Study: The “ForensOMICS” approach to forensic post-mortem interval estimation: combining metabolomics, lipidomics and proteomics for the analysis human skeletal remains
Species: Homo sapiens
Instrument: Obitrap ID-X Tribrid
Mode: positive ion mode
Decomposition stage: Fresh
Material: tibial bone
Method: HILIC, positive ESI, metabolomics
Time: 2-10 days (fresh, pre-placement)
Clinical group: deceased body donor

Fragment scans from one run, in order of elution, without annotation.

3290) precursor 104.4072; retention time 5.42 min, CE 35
60.0804=100
58.0648=24
59.0726=5

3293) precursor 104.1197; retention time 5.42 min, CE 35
60.0804=100
58.0648=25
59.0726=6

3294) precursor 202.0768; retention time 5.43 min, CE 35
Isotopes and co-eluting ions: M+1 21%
202.0767=100
72.1020=4
118.9099=3
178.0537=3
184.1664=3

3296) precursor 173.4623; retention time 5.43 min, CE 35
173.4630=100
70.2356=45
63.9577=42
128.9597=40
64.8256=38
52.8912=38
90.3676=37
65.1435=37
58.2300=36
85.1597=36
75.9355=33
69.2473=32

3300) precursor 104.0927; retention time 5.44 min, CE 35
60.0804=100
58.0648=28
59.0726=6

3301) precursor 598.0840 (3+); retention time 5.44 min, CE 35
173.4576=100
173.4666=29
580.4836=21
626.1182=17
199.1251=16
343.0711=16
199.5405=16
240.8684=16
562.4631=16
190.4553=15
554.8105=15
405.3741=15
255.3446=15
354.3922=14

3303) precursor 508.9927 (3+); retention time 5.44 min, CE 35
491.4307=100
173.4585=82
133.0851=80
147.3597=79
177.1114=75
147.3684=68
147.3494=67
781.9579=56
256.9542=51
196.6317=47
147.3402=45
227.3443=43
147.3319=43
135.5946=41

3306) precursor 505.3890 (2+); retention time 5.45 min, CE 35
133.0852=100
173.4644=69
177.1113=65
173.4500=32
362.2209=24
353.6682=24
673.4485=23
433.2766=23
586.0458=22
458.3097=22
157.9155=21
182.3038=21
617.9525=20
198.1513=20

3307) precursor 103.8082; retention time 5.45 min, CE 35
60.0804=100
58.0648=29
59.0726=6

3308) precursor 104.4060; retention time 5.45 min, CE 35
60.0804=100
58.0648=43
59.0726=7

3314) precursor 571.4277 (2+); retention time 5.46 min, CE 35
173.4636=100
133.0852=35
173.4543=25
177.1110=20
199.1246=11
846.7156=10
277.4236=9
901.7882=9
613.7173=9
221.1371=8
314.8496=8
230.2659=7
250.2030=7
264.0089=7

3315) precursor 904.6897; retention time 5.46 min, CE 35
133.0851=100
888.6565=69
560.9559=56
320.2291=55
372.9045=55
293.3455=53
219.9549=50
138.9747=41
106.9816=37
115.9489=36
115.9782=34
107.9760=31

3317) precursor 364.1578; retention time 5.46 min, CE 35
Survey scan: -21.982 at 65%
364.1584=100
173.4568=42
173.4664=18
67.4289=7
89.1140=6
175.3707=6
179.7075=6
159.3197=6
80.7566=5

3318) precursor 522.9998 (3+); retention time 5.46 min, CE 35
173.4608=100
133.0852=25
173.4680=13
975.8658=11
305.3159=11
258.6538=11
567.3771=10
780.1716=10
879.9772=10
933.5822=10
172.2741=10
184.1998=10
221.1373=10
216.4543=10

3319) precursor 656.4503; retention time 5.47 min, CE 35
89.0591=100
639.4984=64
264.8302=58
133.0854=42

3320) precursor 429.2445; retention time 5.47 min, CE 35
72.0803=100
284.1587=55
256.1644=47
170.1312=36

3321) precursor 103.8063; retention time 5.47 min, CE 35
60.0804=100
58.0648=24
59.0726=6

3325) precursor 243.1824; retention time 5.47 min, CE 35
104.1064=100
178.1473=4
70.0210=4
163.1371=3
136.0007=3

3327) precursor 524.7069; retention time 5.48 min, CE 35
89.0592=100
133.0852=94
177.1116=56
104.9782=42
73.0279=41
221.1374=41
437.0550=40
507.4213=38
513.3765=36
421.1234=34

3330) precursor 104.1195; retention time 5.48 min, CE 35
60.0804=100
58.0648=24
59.0726=7

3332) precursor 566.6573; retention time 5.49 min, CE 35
89.0591=100
133.0851=54
166.2070=46
158.0513=39
92.0889=39
540.8036=39
348.0049=38
292.9560=37
399.3232=36

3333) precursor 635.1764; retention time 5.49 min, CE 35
173.4598=100
152.6741=13
548.8848=11
119.3962=11
154.3627=11
82.4789=11
97.8374=10
142.9041=10
108.9681=10

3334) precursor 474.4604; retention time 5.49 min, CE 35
87.0436=100
408.5040=82
75.9520=82
463.6807=75
96.9113=73
108.8558=67

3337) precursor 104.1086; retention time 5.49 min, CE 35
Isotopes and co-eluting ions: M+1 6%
104.1064=100
60.0804=75
58.0648=34
59.0726=5

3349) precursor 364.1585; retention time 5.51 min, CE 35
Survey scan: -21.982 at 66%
364.1584=100
319.1359=4
346.1471=4
113.0237=4
160.9807=4
106.9278=3
68.8943=3

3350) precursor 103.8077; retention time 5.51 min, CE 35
60.0804=100
58.0648=26
59.0726=8

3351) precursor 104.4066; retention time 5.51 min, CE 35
60.0804=100
58.0648=26
59.0727=5

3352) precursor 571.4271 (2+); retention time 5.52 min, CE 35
133.0852=100
173.4618=49
147.3556=37
177.1114=31
147.3647=28
696.1479=27
611.6427=27
221.1382=26
522.0045=24
147.3457=23
154.3144=22
251.1036=21
147.3752=21
217.7992=20

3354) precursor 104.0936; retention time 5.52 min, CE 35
60.0804=100
58.0648=25
59.0726=6

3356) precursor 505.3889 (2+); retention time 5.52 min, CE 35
173.4578=100
133.0852=54
362.2216=36
177.1115=23
173.4671=17
221.1374=16
346.1393=13
547.3293=12
917.6364=11
689.5828=10
396.4675=10
284.8278=9
191.9185=9
310.1226=9

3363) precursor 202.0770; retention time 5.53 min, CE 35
202.0769=100
115.9702=4
75.0828=3
179.1010=3
87.9727=3

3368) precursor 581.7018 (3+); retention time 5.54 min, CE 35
173.4645=100
173.4548=50
221.1375=18
849.6896=13
1055.3328=13
177.1115=13
544.6741=12
1127.4264=12
358.8494=12
654.2817=12
369.5597=11
216.3554=11
383.1599=11
149.0657=11

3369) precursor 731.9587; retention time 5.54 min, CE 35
89.0598=100
133.0863=80
87.0441=48
177.1124=33
221.1395=19
104.8738=19
106.9282=18
102.0674=18
251.0282=18
566.2629=17
366.9361=17
114.0703=16
141.0138=16

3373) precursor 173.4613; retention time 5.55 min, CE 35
173.4605=100
122.9400=38
91.8814=37
63.2709=35
145.2388=32
60.1802=31
148.4373=31
50.4289=30
112.4661=30
140.3321=30
171.3497=28
94.9462=28

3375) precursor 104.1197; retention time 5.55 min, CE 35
60.0804=100
58.0648=26
59.0726=5

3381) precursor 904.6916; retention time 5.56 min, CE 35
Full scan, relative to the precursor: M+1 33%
629.2013=100
833.1400=99
197.1580=96
729.4966=96
849.3047=92
377.9377=88
382.2711=88
337.9869=87
175.7964=87
264.9556=82
162.0576=80
133.0856=80
182.1598=74
174.0977=73

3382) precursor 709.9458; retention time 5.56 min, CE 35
89.0598=100
133.0862=99
87.0442=51
177.1123=26
664.4599=22
496.2678=22
592.7355=18
702.2427=17
253.2197=17
185.0039=17
595.3599=16
114.0599=16

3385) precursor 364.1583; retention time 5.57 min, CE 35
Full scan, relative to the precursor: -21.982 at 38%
364.1583=100
151.0957=8
120.0797=7
227.9321=7
99.1074=6
358.7397=6
75.0754=6
265.3247=6
307.1454=5
138.1675=5
316.6743=5

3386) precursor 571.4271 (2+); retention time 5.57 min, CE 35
133.0852=100
173.4567=97
173.4662=44
177.1117=32
428.7623=23
414.5475=18
510.0392=17
832.9208=16
425.8814=16
1135.7205=16
814.8000=16
471.0858=16
500.1780=16
905.6981=16

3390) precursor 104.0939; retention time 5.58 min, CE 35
60.0804=100
58.0648=25
59.0726=6

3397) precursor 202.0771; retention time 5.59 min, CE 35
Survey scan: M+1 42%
202.0768=100
102.0211=3
57.0427=3
127.8253=3
93.0783=3
94.9739=3

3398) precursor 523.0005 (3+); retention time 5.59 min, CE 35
173.4627=100
133.0853=34
221.1364=16
173.4535=15
538.6904=10
177.1118=10
302.8885=10
736.3272=9
493.1161=9
448.9442=9
255.7130=9
220.9281=8
1354.0735=8
280.6057=8

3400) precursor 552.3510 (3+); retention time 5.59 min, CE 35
535.4550=100
173.4623=44
177.1112=43
147.3595=41
221.1373=31
199.1245=29
1146.0013=28
147.3684=28
642.5308=26
147.3405=25
176.8532=25
147.3499=22
186.1816=20
140.3894=16

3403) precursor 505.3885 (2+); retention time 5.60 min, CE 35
173.4603=100
133.0853=70
177.1114=46
362.2205=27
221.1374=17
706.5854=12
784.7328=12
261.0284=12
657.6804=11
268.1065=10
467.3595=10
370.5503=10
162.0596=10
140.6617=10

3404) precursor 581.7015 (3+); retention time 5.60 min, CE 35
173.4591=100
537.5323=10
902.5929=9
403.4787=8
177.1118=8
468.2281=8
155.0986=8
375.2547=8
236.1539=8
243.1495=8
761.8767=7
254.6703=7
757.4033=7
199.1247=7

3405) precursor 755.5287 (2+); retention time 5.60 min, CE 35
173.4633=100
133.0855=35
177.1115=20
173.4542=15
829.1447=12
1274.9097=12
1075.7854=12
806.2487=11
1235.1542=11
422.0038=11
283.2047=11
1127.3860=11
727.5869=10
268.8880=10

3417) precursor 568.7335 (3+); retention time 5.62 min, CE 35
173.4636=100
551.4489=55
173.4547=24
256.2023=15
928.6028=15
887.4982=15
439.8949=15
280.1509=15
298.5945=14
176.6686=12
148.9349=11

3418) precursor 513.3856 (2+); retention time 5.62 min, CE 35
133.0851=100
147.3563=56
173.4641=50
147.3658=43
314.0784=40
147.3844=39
173.4572=39
403.9767=36
205.1065=36
631.5844=36
499.3637=36
736.0667=35
211.9995=35
200.7816=34

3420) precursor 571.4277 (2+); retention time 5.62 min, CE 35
173.4558=100
133.0853=99
173.4654=98
177.1114=42
221.1376=28
563.4180=23
265.1631=15
428.7609=15
229.6509=15
636.3892=15
371.2254=14
202.3006=14
201.0961=13
416.4728=12

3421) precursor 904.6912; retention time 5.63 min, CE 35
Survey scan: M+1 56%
133.0851=100
762.3480=99
691.0271=93
629.4103=87
329.2670=83
780.0215=82
177.1117=80
386.3837=74
148.1266=60
103.9637=51
101.9568=42
98.0314=41

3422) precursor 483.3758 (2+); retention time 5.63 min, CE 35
133.0851=100
283.1732=65
173.4564=40
561.8408=39
289.1097=39
612.0821=38
173.4634=38
305.2732=35
247.2776=33
229.6018=33
174.1582=30
170.7915=29
155.2913=29
137.5272=24

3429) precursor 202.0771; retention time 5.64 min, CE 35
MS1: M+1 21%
202.0768=100
148.8651=3
117.1140=3
183.8413=3
72.9020=3

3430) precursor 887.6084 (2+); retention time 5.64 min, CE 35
147.3562=100
887.6016=95
173.4589=83
147.3644=75
272.8223=62
147.3472=60
1552.7308=59
1201.5249=57
855.5167=55
680.8284=54
526.2172=53
1016.8928=52
259.1641=52
1231.9691=51

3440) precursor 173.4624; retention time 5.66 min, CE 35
71.6043=100
53.4722=93
87.7038=91
104.9370=89
88.3058=85
95.3798=83
164.2503=82
51.4827=80
94.0238=80
80.1541=74

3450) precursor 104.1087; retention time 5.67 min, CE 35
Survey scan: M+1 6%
104.1065=100
60.0804=51
58.0648=17
59.0726=3

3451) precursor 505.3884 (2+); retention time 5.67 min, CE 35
133.0853=100
173.4574=99
221.1375=31
177.1117=31
173.4664=29
362.2212=22
547.3296=19
925.6750=14
508.6627=14
308.1801=14
245.5240=14
210.2907=14
199.1241=13
154.0180=13

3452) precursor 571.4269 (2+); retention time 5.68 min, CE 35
173.4605=100
133.0852=59
177.1115=28
221.1369=13
563.4162=12
117.0903=11
736.4177=10
819.9255=10
595.2247=10
389.9073=10
888.5809=10
162.9047=9
333.5270=9
353.2158=8

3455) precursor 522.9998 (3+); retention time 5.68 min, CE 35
173.4629=100
133.0852=34
177.1115=25
221.1374=19
173.4536=16
199.1242=13
942.0735=11
431.8223=10
189.3840=10
209.4804=9
311.4340=9
283.6945=9
885.6708=9
279.6238=8

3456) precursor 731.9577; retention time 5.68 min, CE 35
89.0599=100
133.0863=47
177.1121=23
87.0442=14
88.8814=13
516.1783=11
383.6945=11
218.8100=11
321.7230=11
406.2307=11
93.1243=10

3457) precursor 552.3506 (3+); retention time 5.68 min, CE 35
173.4649=100
173.4554=81
535.4543=61
177.1116=37
221.1375=20
199.1244=17
283.1741=15
723.7845=14
259.5760=14
1088.5126=14
383.2921=14
343.5070=12
245.6708=12
244.2547=12

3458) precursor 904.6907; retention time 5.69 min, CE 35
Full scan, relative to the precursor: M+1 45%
133.0853=100
729.5411=53
454.1205=45
226.8516=44
170.1868=41
180.0749=37
166.0985=35
118.9280=31
113.8990=30
125.9021=29
103.0623=26

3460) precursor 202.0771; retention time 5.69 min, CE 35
202.0769=100
173.4594=21
139.6329=4
86.7903=4
67.6265=4
81.4431=3
76.2722=3
62.3500=3
77.5580=3
54.1485=3
144.4387=3

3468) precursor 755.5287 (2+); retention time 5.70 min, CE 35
173.4628=100
133.0851=41
173.4535=14
370.7481=11
793.4857=11
273.8181=10
258.3000=10
955.5889=10
747.5204=10
211.7820=9
254.9243=9
221.1363=9
192.5147=9
570.5848=9

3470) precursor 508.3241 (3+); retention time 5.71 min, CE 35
133.0851=100
491.4299=69
147.3640=31
177.1114=31
147.3544=26
173.4577=24
147.3725=22
147.3434=22
173.4648=21
1077.5651=20
221.1373=19
1131.2775=19
1366.7902=18
647.7869=18

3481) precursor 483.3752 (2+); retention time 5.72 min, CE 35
173.4627=100
133.0853=57
177.1112=29
479.1660=21
893.2178=21
548.6365=20
362.6737=19
283.1736=18
927.4617=17
168.3112=16
225.0061=14
120.0806=13
146.8724=13
106.4841=13

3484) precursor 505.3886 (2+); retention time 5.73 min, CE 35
133.0852=100
177.1115=53
362.2217=42
173.4642=32
199.1242=31
503.3032=30
173.4556=30
221.1377=21
265.1623=21
758.1747=19
155.0988=19
424.6251=18
810.0604=17
229.6204=17

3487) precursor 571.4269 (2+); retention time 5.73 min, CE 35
133.0853=100
177.1110=39
221.1377=31
147.3613=29
173.4583=29
147.3706=25
147.3516=21
147.3419=21
428.7613=20
1009.2593=17
563.4116=17
736.2945=17
1041.7786=16
134.0885=16

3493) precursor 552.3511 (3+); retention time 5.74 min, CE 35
535.4552=100
177.1112=66
199.1243=58
173.4620=56
221.1371=55
147.3565=50
283.1742=48
147.3658=46
147.3754=42
147.3481=41
1440.8330=41
1296.7314=37
839.2588=34
1550.1965=34

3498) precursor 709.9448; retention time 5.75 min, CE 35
89.0598=100
133.0863=87
177.1127=42
87.0442=38
664.4589=35
496.2708=19
243.1522=17
552.3364=17
642.5459=14
439.2057=14
289.1773=12
144.1531=10

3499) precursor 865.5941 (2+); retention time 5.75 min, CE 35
173.4595=100
147.3614=91
147.3530=78
147.3703=63
559.7902=54
147.3348=50
540.4400=50
1584.3633=49
147.3445=49
408.6292=49
390.6952=48
205.3345=46
453.5081=43
375.2238=42

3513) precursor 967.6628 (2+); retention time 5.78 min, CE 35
173.4616=100
744.9694=13
1228.9844=13
799.7382=12
455.8782=12
314.8672=11
1612.0144=11
318.3935=11
1175.5740=11
290.8531=11
489.5772=10
184.9865=10
269.0299=10
162.1027=10

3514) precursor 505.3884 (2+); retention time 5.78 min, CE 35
133.0852=100
173.4651=87
173.4559=79
177.1112=51
221.1377=43
362.2215=40
199.1250=21
547.3279=21
864.8458=17
102.0671=16
836.8864=16
503.3039=16
362.7241=16
199.6255=15

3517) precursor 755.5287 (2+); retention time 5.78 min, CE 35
133.0852=100
147.3590=53
173.4599=50
177.1114=47
147.3788=36
147.3322=31
147.3407=30
147.3703=29
147.3505=28
1101.9403=27
353.2158=25
385.6763=24
221.1379=24
366.2983=24

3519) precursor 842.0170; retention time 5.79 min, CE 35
89.0592=100
133.0853=97
329.8050=92
198.8231=85
657.4014=81
244.8226=72
177.1116=72
170.9276=67
142.0631=64
157.1357=62
136.8233=58
105.8615=51

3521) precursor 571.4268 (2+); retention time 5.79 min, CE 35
173.4653=100
173.4556=91
133.0854=54
177.1115=45
791.3639=36
563.9227=29
253.9223=26
449.7882=25
150.5908=24
202.4348=23
492.0704=23
454.1454=23
358.6712=22
162.3118=19

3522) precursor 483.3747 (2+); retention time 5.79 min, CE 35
173.4644=100
133.0852=67
173.4549=43
177.1113=31
283.1736=31
340.2099=29
284.1763=29
367.9199=17
793.1497=16
724.2569=16
378.5235=15
528.3905=15
281.8968=15
199.6786=15

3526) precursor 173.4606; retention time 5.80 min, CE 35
70.0649=100
86.0596=88
70.9975=73

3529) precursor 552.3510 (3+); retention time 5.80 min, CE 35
535.4557=100
177.1114=59
147.3589=31
221.1377=30
173.4622=28
147.3681=24
425.8835=24
147.3498=23
617.8732=22
244.5690=21
199.1243=21
458.1516=21
1219.3713=20
704.6970=20

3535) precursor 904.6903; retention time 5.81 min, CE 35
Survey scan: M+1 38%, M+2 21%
133.0849=100
487.0294=87
221.1369=85
251.1481=79
242.1837=75
160.0244=67
165.1251=63
122.9834=59
119.8509=49
107.8808=45
107.8657=44
103.9369=44
103.9328=43

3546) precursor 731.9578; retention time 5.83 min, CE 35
89.0598=100
177.1127=44
133.0863=42
87.0441=29
221.1391=20
105.0700=17
108.1446=14
662.5526=13
160.1930=12
124.0802=10

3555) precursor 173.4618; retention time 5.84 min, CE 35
173.4621=100
84.9484=11
86.7059=9
114.6476=9
111.3879=9
51.3340=9
61.4014=9
141.5347=9
68.5269=9
71.1848=9
96.9721=9
103.7528=9
53.6719=8
52.2233=8

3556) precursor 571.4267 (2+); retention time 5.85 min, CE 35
173.4590=100
133.0852=76
177.1113=30
1121.1219=14
392.9821=13
360.4910=13
199.1236=13
287.0446=13
294.4575=12
273.9706=12
678.9078=12
600.3523=12
236.3308=11
164.3962=11

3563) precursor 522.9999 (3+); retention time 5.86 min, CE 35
173.4602=100
133.0852=38
177.1114=31
221.1374=17
922.1227=17
458.4620=13
336.3144=13
392.5138=12
178.4311=11
170.4314=10
138.5198=10
171.8152=9
141.0859=9
153.0916=8

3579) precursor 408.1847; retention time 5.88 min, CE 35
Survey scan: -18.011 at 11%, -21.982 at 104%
408.1844=100
89.0591=9
195.1219=8
125.1213=5
256.1085=4
127.9370=4
234.8099=4
178.8170=4
203.9348=4
108.9913=4

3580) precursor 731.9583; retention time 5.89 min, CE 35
89.0598=100
133.0862=72
87.0442=41
177.1124=37
221.1385=23
433.9572=13
662.3043=13
295.1598=12
341.3541=11
153.1334=11

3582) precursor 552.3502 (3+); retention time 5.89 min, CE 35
535.4550=100
177.1113=61
147.3574=57
173.4595=52
221.1369=38
199.1250=38
147.3486=34
365.3835=34
147.3666=30
147.3746=27
538.2922=26
338.1121=25
246.3584=24
217.8127=24

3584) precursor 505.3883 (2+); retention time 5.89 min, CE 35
133.0852=100
173.4569=90
362.2220=44
177.1113=39
173.4664=37
221.1373=32
547.3320=18
652.4099=15
591.3609=15
344.3914=14
385.6635=13
204.0120=13
222.6834=13
625.4590=12

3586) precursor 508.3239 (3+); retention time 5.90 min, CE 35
173.4620=100
133.0852=52
491.4294=38
177.1113=29
221.1376=16
1041.0435=13
543.7399=12
199.1245=11
325.2971=11
737.9221=11
316.2550=10
282.2789=10
130.3217=9
174.5585=9

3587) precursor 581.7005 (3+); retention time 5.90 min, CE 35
537.5328=100
177.1116=81
282.2779=77
221.1372=50
698.9893=47
1029.9680=46
820.4840=46
680.2075=46
1078.2153=45
1276.6709=42
236.4813=39
197.8932=39
167.5039=38
199.1249=38

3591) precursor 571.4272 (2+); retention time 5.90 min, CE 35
133.0852=100
173.4558=59
173.4654=59
177.1112=55
221.1378=38
437.2732=18
563.4159=16
250.7959=15
387.7455=15
614.8510=15
582.8683=15
511.8867=15
584.5036=14
131.0696=14

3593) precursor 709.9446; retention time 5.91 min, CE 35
89.0599=100
133.0862=70
664.4595=23
496.2700=21
87.0441=21
177.1122=20
608.3925=18
183.0764=16
495.2675=15
666.2184=13
552.3323=12
132.9752=11
290.0443=11
230.8789=10
